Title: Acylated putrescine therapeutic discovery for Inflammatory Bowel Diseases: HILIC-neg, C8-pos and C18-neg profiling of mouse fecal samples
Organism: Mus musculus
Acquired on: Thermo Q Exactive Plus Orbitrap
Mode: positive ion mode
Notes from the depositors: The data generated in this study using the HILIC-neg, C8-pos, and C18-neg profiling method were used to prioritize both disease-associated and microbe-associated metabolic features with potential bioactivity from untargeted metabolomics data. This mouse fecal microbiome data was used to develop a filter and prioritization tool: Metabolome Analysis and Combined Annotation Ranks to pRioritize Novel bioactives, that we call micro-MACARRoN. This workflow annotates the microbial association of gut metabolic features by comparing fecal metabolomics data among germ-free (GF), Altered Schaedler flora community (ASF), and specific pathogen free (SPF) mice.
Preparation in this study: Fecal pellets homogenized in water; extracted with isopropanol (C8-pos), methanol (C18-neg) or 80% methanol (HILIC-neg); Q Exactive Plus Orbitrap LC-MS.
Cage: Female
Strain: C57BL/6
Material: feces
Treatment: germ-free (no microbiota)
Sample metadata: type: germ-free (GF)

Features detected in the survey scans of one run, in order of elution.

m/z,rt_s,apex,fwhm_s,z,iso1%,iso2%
362.170,42,3.3e5,4,-,-,-
543.162,42,3.3e5,3,-,-,-
337.187,42,3.3e5,4,-,-,-
439.186,42,3.3e5,3,-,-,-
444.282,42,3.2e5,3,-,-,-
381.181,42,3.2e5,3,-,-,-
585.292,42,3.2e5,5,-,-,-
430.266,42,3.2e5,3,-,-,-
425.204,42,3.2e5,3,-,-,-
338.171,42,3.1e5,4,-,-,-
343.162,42,3.1e5,4,-,-,-
649.277,42,3.1e5,3,-,-,-
395.204,42,3.1e5,3,-,-,-
647.395,42,3.1e5,2,-,-,-
364.187,42,3.1e5,4,-,-,-
559.158,42,3.0e5,3,-,-,-
364.223,42,3.0e5,4,-,-,-
618.239,42,3.0e5,2,-,-,-
377.171,42,2.9e5,4,-,-,-
535.276,42,2.9e5,3,-,-,-
390.166,42,2.9e5,3,-,-,-
597.290,42,2.9e5,3,-,-,-
345.185,42,2.9e5,4,-,-,-
435.177,42,2.9e5,4,-,-,-
402.235,42,2.9e5,3,-,-,-
305.161,42,2.9e5,4,-,-,-
481.195,42,2.9e5,6,-,-,-
488.308,42,2.7e5,2,-,-,-
378.203,42,2.7e5,4,-,-,-
328.224,42,2.7e5,3,-,-,-
235.144,42,2.7e5,4,-,-,-
530.298,42,2.7e5,3,-,-,-
390.214,42,2.7e5,3,-,-,-
371.194,42,2.7e5,3,-,-,-
339.155,42,2.7e5,8,-,-,-
514.285,42,2.7e5,4,-,-,-
318.166,42,2.6e5,4,-,-,-
539.286,42,2.6e5,3,-,-,-
540.245,42,2.6e5,3,-,-,-
465.271,42,2.6e5,3,-,-,-
556.299,42,2.6e5,3,-,-,-
304.187,42,2.6e5,3,-,-,-
283.175,42,2.6e5,2,-,-,-
229.105,42,2.5e5,5,-,-,-
323.171,42,2.5e5,4,-,-,-
455.217,42,2.5e5,1,-,-,-
546.349,42,2.5e5,2,-,-,-
400.186,42,2.4e5,4,-,-,-
384.193,42,2.4e5,3,-,-,-
525.270,42,2.4e5,3,-,-,-
367.186,42,2.4e5,3,-,-,-
230.042,42,2.3e5,5,-,-,-
416.251,42,2.3e5,2,-,-,-
270.134,42,2.3e5,7,-,-,-
474.220,42,2.3e5,2,-,-,-
387.190,42,2.3e5,2,-,-,-
289.155,42,2.3e5,2,-,-,-
346.213,42,2.2e5,4,-,-,-
246.161,42,2.2e5,3,-,-,-
372.168,42,2.2e5,3,-,-,-
251.176,42,2.2e5,7,-,-,-
317.150,42,2.2e5,5,-,-,-
242.187,42,2.2e5,4,-,-,-
689.299,42,2.2e5,2,-,-,-
293.186,42,2.2e5,3,-,-,-
400.255,42,2.1e5,3,-,-,-
261.145,42,2.1e5,3,-,-,-
345.214,42,2.1e5,2,-,-,-
396.192,42,2.1e5,3,-,-,-
284.111,42,2.1e5,7,-,-,-
499.255,42,1.3e6,5,-,-,-
498.290,42,1.2e6,3,1,30,-
516.301,42,1.1e6,3,1,42,-
563.323,42,8.2e5,3,1,30,-
695.380,42,6.9e5,2,1,32,-
476.308,42,6.7e5,3,1,33,-
473.201,42,6.7e5,3,-,-,-
502.287,42,6.6e5,3,-,-,-
600.292,42,6.1e5,4,1,51,-
479.159,42,5.8e5,5,-,-,-
560.330,42,5.7e5,3,-,-,-
546.261,42,5.6e5,3,1,38,-
462.269,42,5.2e5,2,-,-,-
350.172,42,5.2e5,3,1,37,-
269.132,42,4.7e5,3,-,-,-
458.297,42,4.3e5,3,-,-,-
538.284,42,4.2e5,3,-,-,-
555.280,42,4.2e5,4,-,-,-
281.113,42,4.1e5,5,-,-,-
320.280,42,4.1e5,2,-,-,-
376.198,42,4.1e5,3,-,-,-
397.209,42,4.1e5,3,-,-,-
322.176,42,4.0e5,4,-,-,-
366.182,42,4.0e5,3,-,-,-
336.202,42,3.8e5,3,-,-,-
300.192,42,3.8e5,3,-,-,-
531.312,42,3.8e5,2,-,-,-
426.169,42,3.5e5,3,-,-,-
512.272,42,3.3e5,3,-,-,-
568.279,42,3.1e5,3,-,-,-
551.324,42,3.1e5,3,-,-,-
348.202,42,3.0e5,3,-,-,-
598.336,42,3.0e5,1,-,-,-
349.140,42,2.9e5,4,-,-,-
606.370,42,2.9e5,3,-,-,-
391.208,42,2.9e5,4,-,-,-
529.296,42,2.9e5,3,-,-,-
352.198,42,2.9e5,3,-,-,-
346.138,42,2.8e5,5,-,-,-
377.280,42,2.8e5,2,-,-,-
423.200,42,2.8e5,5,-,-,-
318.264,42,2.7e5,3,-,-,-
394.198,42,2.7e5,3,-,-,-
365.192,42,2.7e5,3,-,-,-
309.181,42,2.7e5,5,-,-,-
345.154,42,2.6e5,3,-,-,-
226.192,42,2.6e5,3,-,-,-
662.310,42,2.6e5,3,-,-,-
326.161,42,2.6e5,5,-,-,-
308.161,42,2.6e5,4,-,-,-
437.171,42,2.6e5,3,-,-,-
378.213,42,2.6e5,4,-,-,-
421.245,42,2.5e5,2,-,-,-
425.192,42,2.4e5,4,-,-,-
277.117,42,2.4e5,7,-,-,-
260.129,42,2.4e5,3,-,-,-
515.286,42,2.4e5,4,-,-,-
376.224,42,2.4e5,3,-,-,-
472.277,42,2.3e5,3,-,-,-
562.345,42,2.3e5,3,-,-,-
519.283,42,2.3e5,4,-,-,-
370.114,42,2.3e5,3,-,-,-
390.202,42,2.3e5,2,-,-,-
343.198,42,2.2e5,3,-,-,-
605.319,42,2.2e5,2,-,-,-
354.213,42,2.2e5,2,-,-,-
417.187,42,2.2e5,3,-,-,-
439.255,42,2.2e5,3,-,-,-
279.171,42,2.1e5,6,-,-,-
265.118,42,2.1e5,5,-,-,-
389.241,42,2.1e5,3,-,-,-
290.171,42,2.1e5,2,-,-,-
510.236,42,2.1e5,2,-,-,-
243.134,42,1.3e6,4,-,-,-
549.292,42,1.2e6,3,1,30,-
533.298,42,9.4e5,3,1,22,-
388.255,42,5.5e5,3,-,-,-
879.383,42,5.2e5,2,1,53,-
263.139,42,4.6e5,3,-,-,-
410.175,42,4.3e5,2,-,-,-
404.229,42,3.9e5,3,-,-,-
296.161,42,3.6e5,4,-,-,-
625.175,42,3.6e5,6,-,-,-
357.148,42,3.5e5,4,-,-,-
496.275,42,3.2e5,3,-,-,-
396.213,42,3.1e5,8,-,-,-
419.192,42,3.0e5,3,-,-,-
286.176,42,3.0e5,8,-,-,-
408.234,42,2.9e5,3,-,-,-
335.172,42,2.6e5,3,-,-,-
348.155,42,2.6e5,3,-,-,-
392.229,42,2.5e5,5,-,-,-
478.264,42,2.5e5,3,-,-,-
568.314,42,2.4e5,2,-,-,-
618.371,42,2.2e5,3,-,-,-
295.116,42,2.2e5,6,-,-,-
382.198,42,2.1e5,3,-,-,-
621.314,43,1.1e6,4,1,45,16
290.160,43,5.9e5,4,-,-,-
477.271,43,5.2e5,3,-,-,-
288.254,43,4.8e5,3,-,-,-
511.255,43,4.5e5,4,-,-,-
903.379,43,3.7e5,4,1,64,-
414.271,43,3.5e5,3,-,-,-
651.361,43,2.8e5,3,-,-,-
546.295,43,2.6e5,3,-,-,-
352.187,43,2.5e5,5,-,-,-
393.224,43,2.5e5,5,-,-,-
220.118,43,2.4e5,3,-,-,-
346.176,43,2.3e5,6,-,-,-
316.176,43,2.1e5,5,-,-,-
661.307,43,5.8e5,3,-,-,-
901.365,43,5.5e5,5,1,56,-
571.275,43,5.3e5,3,-,-,-
374.171,43,3.3e5,4,-,-,-
500.259,43,3.2e5,5,-,-,-
392.218,43,3.1e5,6,-,-,-
516.250,43,2.9e5,4,-,-,-
274.165,43,2.6e5,5,-,-,-
568.243,43,2.6e5,6,-,-,-
383.206,43,2.3e5,6,-,-,-
239.089,43,2.2e5,5,-,-,-
455.190,43,5.1e5,4,-,-,-
472.312,43,3.3e5,3,-,-,-
516.339,43,2.7e5,2,-,-,-
643.296,44,5.6e5,4,1,45,-
285.132,44,2.9e5,4,-,-,-
244.191,44,2.7e5,3,-,-,-
442.266,44,2.1e5,3,-,-,-
666.334,44,3.5e5,3,1,52,-
412.236,44,2.8e5,2,-,-,-
400.270,44,2.2e5,3,-,-,-
574.381,44,2.1e5,2,-,-,-
489.308,44,3.1e5,3,-,-,-
381.080,44,3.3e5,5,-,-,-
428.286,44,2.8e5,3,-,-,-
625.285,45,3.0e5,3,-,-,-
530.354,45,2.8e5,3,-,-,-
329.158,45,2.2e5,4,-,-,-
603.303,45,4.4e5,3,1,47,-
251.185,45,3.2e5,4,-,-,-
407.153,45,3.1e5,8,-,-,-
341.157,45,2.6e5,4,-,-,-
486.328,45,2.4e5,3,-,-,-
271.116,45,2.3e5,6,-,-,-
293.063,45,2.1e5,6,-,-,-
318.191,45,2.7e5,4,-,-,-
283.116,45,2.5e5,6,-,-,-
268.177,45,2.3e5,6,-,-,-
423.148,45,2.1e5,5,-,-,-
323.207,45,3.5e5,3,-,-,-
238.141,45,3.5e5,2,-,-,-
398.275,45,3.2e5,3,-,-,-
245.100,46,1.3e6,10,-,-,-
311.121,46,1.1e6,5,1,11,-
347.095,46,9.4e5,6,1,15,-
244.079,46,2.4e5,5,-,-,-
441.149,46,2.2e5,4,-,-,-
335.095,46,2.1e5,5,-,-,-
366.109,46,4.6e5,5,-,-,-
261.095,46,3.1e5,6,-,-,-
250.080,46,2.8e5,5,-,-,-
437.127,46,3.1e5,6,-,-,-
447.159,46,2.5e5,5,-,-,-
291.070,46,2.4e5,5,-,-,-
327.116,46,5.6e5,5,1,15,-
509.148,46,2.1e5,5,-,-,-
460.221,47,8.1e5,5,1,32,-
252.045,137,3.8e5,134,-,-,-
246.206,148,2.9e5,32,-,-,-
278.233,149,4.9e5,30,-,-,-
476.195,153,4.6e5,5,1,29,7
468.249,155,7.3e5,6,-,-,-
490.231,155,5.1e5,6,1,30,-
469.253,156,2.2e5,5,1,16,-
481.195,160,5.0e5,5,1,27,5
340.187,160,2.8e5,10,1,17,-
449.154,161,1.1e6,135,1,24,9
430.211,170,3.1e5,7,1,20,-
437.171,175,2.9e5,4,1,25,-
689.269,177,2.9e5,4,1,41,-
410.175,177,2.1e5,5,-,-,-
639.324,179,9.6e5,9,1,36,-
502.286,179,3.1e5,6,1,22,-
306.264,179,5.1e5,6,-,-,-
274.238,180,2.3e5,5,1,20,-
403.163,180,1.3e6,3,1,25,4
381.181,180,5.2e5,3,1,27,-
533.297,180,3.1e5,9,-,-,-
469.245,182,4.4e5,5,1,26,-
843.358,182,3.3e5,3,1,51,17
535.276,182,2.6e5,6,-,-,-
480.161,182,2.1e5,3,-,-,-
479.158,183,8.0e5,4,-,-,-
549.292,184,8.2e5,6,1,32,5
598.336,185,2.9e5,5,1,36,11
584.308,185,2.4e5,5,1,31,-
468.244,186,9.1e5,3,-,-,-
473.200,186,3.8e5,3,1,28,-
871.353,187,2.9e5,5,1,58,-
511.256,187,8.9e5,4,1,28,-
568.314,187,2.9e5,4,1,35,-
233.078,187,2.8e5,7,-,-,-
901.364,187,7.2e5,5,1,60,-
455.217,188,3.4e5,3,1,29,-
671.258,188,2.4e5,3,1,37,-
505.280,188,9.5e5,5,1,23,-
488.253,188,6.6e5,5,1,20,-
477.200,188,2.7e5,3,1,31,-
272.089,188,2.7e5,4,1,17,-
410.254,188,2.1e5,3,1,31,-
621.314,189,6.9e5,6,1,35,8
556.298,189,2.4e5,3,-,-,-
414.270,190,3.4e5,6,-,-,-
334.186,190,6.7e5,7,1,16,-
477.271,191,4.2e5,4,1,28,-
339.142,191,3.9e5,7,1,15,-
606.258,191,6.0e5,3,1,37,8
636.269,192,1.2e6,3,1,40,9
546.261,192,8.8e5,3,1,33,8
377.280,192,3.6e5,6,1,22,-
614.287,192,3.6e5,5,1,32,-
227.125,192,3.1e5,5,-,-,-
666.280,192,2.1e5,4,1,40,-
458.297,193,4.1e5,5,1,20,-
598.253,193,3.7e5,3,1,37,-
320.280,193,3.4e5,3,1,19,-
567.282,193,9.0e5,6,1,34,-
897.343,194,2.7e5,3,1,49,17
323.207,194,7.9e5,6,1,17,-
560.329,194,7.1e5,5,1,29,-
392.218,194,5.6e5,3,1,24,-
505.266,194,4.8e5,4,1,26,-
380.218,194,2.4e5,3,1,21,-
340.233,194,3.9e5,6,-,-,-
629.279,195,2.5e5,3,-,-,-
637.217,195,2.5e5,4,1,35,-
398.239,195,2.5e5,5,1,18,-
502.323,195,3.0e5,5,1,26,-
531.311,196,2.9e5,3,1,37,-
611.268,196,1.2e6,3,1,30,5
519.282,196,2.6e5,4,-,-,-
327.142,197,3.8e5,9,1,18,-
440.195,197,2.2e5,3,2,59,-
532.295,197,5.7e5,3,1,33,-
277.128,197,3.5e5,5,1,16,-
426.203,197,3.3e5,3,1,32,-
238.141,197,2.8e5,3,-,-,-
496.274,197,2.3e5,3,-,-,-
367.210,197,2.1e5,18,-,-,-
442.265,197,2.9e5,4,1,18,-
433.207,198,3.4e5,3,-,-,-
384.260,198,2.9e5,5,1,17,-
455.189,198,7.2e5,3,1,20,-
491.261,198,3.4e5,3,1,23,-
442.197,198,2.5e5,3,1,27,-
254.173,198,6.6e5,4,1,13,-
490.338,198,2.6e5,3,1,27,-
309.227,199,2.5e5,5,-,-,-
252.157,199,4.6e5,11,-,-,-
261.110,199,3.3e5,9,-,-,-
546.295,200,3.6e5,4,-,-,-
241.141,200,2.4e5,8,-,-,-
428.286,201,7.1e5,4,-,-,-
549.138,201,3.8e5,5,1,30,-
538.232,201,3.2e5,3,1,31,-
476.359,201,2.5e5,3,1,31,-
516.250,201,2.2e5,3,1,27,-
651.361,201,8.3e5,5,1,40,9
684.344,202,6.4e5,3,1,39,-
704.351,202,3.4e5,3,1,44,-
472.312,202,8.2e5,4,1,24,-
567.318,202,7.7e5,5,1,36,8
238.178,202,3.0e5,9,1,16,-
686.340,203,3.0e5,3,1,38,-
318.191,203,2.3e5,5,-,-,-
412.255,203,2.2e5,7,-,-,-
561.291,203,2.9e5,4,1,34,-
334.295,203,2.4e5,3,1,22,-
635.201,204,2.7e5,3,1,44,-
512.269,204,3.6e5,3,-,-,-
547.313,204,2.6e5,3,1,29,-
584.309,204,2.4e5,5,1,27,-
529.295,204,6.7e5,3,1,32,-
516.338,204,5.5e5,4,1,24,-
597.288,204,3.6e5,3,1,35,-
446.288,204,2.1e5,3,1,28,-
585.231,205,3.2e5,3,1,30,-
618.371,205,5.1e5,4,1,35,-
573.292,205,4.8e5,3,1,31,-
281.142,205,2.1e5,4,-,-,-
563.248,206,1.1e6,3,1,33,-
603.303,206,9.7e5,3,1,33,-
604.335,206,3.7e5,4,1,37,-
625.285,206,2.7e5,3,1,34,-
560.365,206,3.9e5,3,-,-,-
618.239,206,6.1e5,3,1,34,-
610.372,206,2.4e5,3,1,42,-
561.327,206,2.4e5,3,1,36,-
542.252,206,2.1e5,3,-,-,-
381.249,206,1.1e6,5,1,19,-
438.285,207,7.4e5,3,-,-,-
456.281,207,5.4e5,4,1,23,-
531.311,207,4.9e5,5,-,-,-
403.231,207,4.7e5,4,1,16,-
604.391,207,2.1e5,4,-,-,-
596.345,207,7.2e5,4,1,36,9
533.272,207,3.7e5,3,1,31,-
580.350,207,3.3e5,3,1,37,-
500.308,207,2.3e5,3,1,28,-
553.339,208,5.3e5,5,-,-,-
607.274,209,1.1e6,2,1,31,6
621.363,209,6.7e5,3,1,31,-
230.175,209,4.1e5,3,-,-,-
589.264,209,2.1e5,4,1,35,-
560.263,209,1.0e6,3,1,31,-
442.301,209,9.7e5,3,1,24,-
462.268,209,9.1e5,3,1,32,-
554.246,209,6.8e5,3,1,28,-
410.221,209,4.4e5,5,-,-,-
497.305,209,3.3e5,3,1,37,-
1031.591,209,3.1e5,2,1,68,26
496.274,209,2.8e5,3,-,-,-
417.332,209,2.5e5,3,1,27,-
622.234,209,2.4e5,3,1,35,-
515.315,209,2.3e5,3,-,-,-
509.357,209,2.1e5,3,-,-,-
555.282,210,9.8e5,5,1,31,-
268.188,210,9.3e5,5,1,17,-
577.264,210,5.1e5,2,1,39,-
